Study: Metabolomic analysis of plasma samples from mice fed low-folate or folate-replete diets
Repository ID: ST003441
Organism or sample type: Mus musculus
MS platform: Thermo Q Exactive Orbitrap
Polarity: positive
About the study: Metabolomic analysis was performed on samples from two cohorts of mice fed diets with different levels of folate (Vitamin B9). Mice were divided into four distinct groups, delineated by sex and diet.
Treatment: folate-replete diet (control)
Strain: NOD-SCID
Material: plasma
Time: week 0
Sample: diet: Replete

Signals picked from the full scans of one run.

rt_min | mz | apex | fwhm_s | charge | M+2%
9.23 | 809.586 | 3.1e5 | 19 | - | -
9.23 | 683.360 | 3.0e5 | 9 | - | -
9.23 | 87.399 | 2.3e5 | 10 | - | -
9.25 | 708.325 | 7.3e5 | 7 | - | -
9.25 | 357.107 | 6.3e5 | 7 | - | -
9.25 | 714.470 | 5.8e5 | 13 | - | -
9.25 | 781.911 | 5.7e5 | 27 | - | -
9.25 | 710.784 | 5.2e5 | 14 | - | -
9.25 | 681.993 | 4.6e5 | 10 | - | -
9.25 | 111.055 | 2.1e5 | 16 | - | -
9.27 | 747.743 | 4.6e5 | 22 | - | -
9.27 | 750.534 | 3.2e5 | 10 | - | -
9.27 | 708.278 | 2.9e5 | 19 | - | -
9.29 | 763.246 | 3.6e5 | 14 | - | -
9.29 | 168.069 | 3.5e5 | 69 | - | -
9.29 | 130.058 | 2.9e5 | 9 | - | -
9.29 | 742.240 | 2.9e5 | 7 | - | -
9.29 | 724.652 | 2.7e5 | 6 | - | -
9.30 | 130.010 | 8.4e5 | 13 | - | -
9.30 | 131.047 | 8.4e5 | 14 | - | -
9.30 | 147.029 | 7.1e5 | 14 | - | -
9.30 | 315.115 | 4.6e5 | 8 | - | -
9.30 | 750.296 | 4.3e5 | 12 | - | -
9.30 | 110.027 | 4.1e5 | 13 | - | -
9.30 | 440.206 | 3.8e5 | 8 | - | -
9.30 | 170.093 | 2.8e5 | 68 | - | -
9.32 | 315.127 | 5.5e5 | 9 | - | -
9.32 | 758.718 | 4.9e5 | 12 | - | -
9.32 | 860.934 | 3.7e5 | 12 | - | -
9.32 | 822.749 | 3.0e5 | 8 | - | -
9.34 | 744.392 | 2.6e5 | 12 | - | -
9.36 | 311.124 | 7.7e5 | 14 | - | -
9.36 | 358.164 | 7.1e5 | 15 | - | -
9.36 | 293.145 | 5.2e5 | 10 | - | -
9.36 | 225.054 | 3.3e5 | 15 | - | -
9.36 | 420.319 | 2.6e5 | 90 | - | -
9.38 | 127.087 | 8.3e5 | 13 | - | -
9.38 | 762.244 | 8.1e5 | 16 | - | -
9.38 | 782.062 | 4.6e5 | 15 | - | -
9.38 | 177.123 | 4.2e5 | 13 | - | -
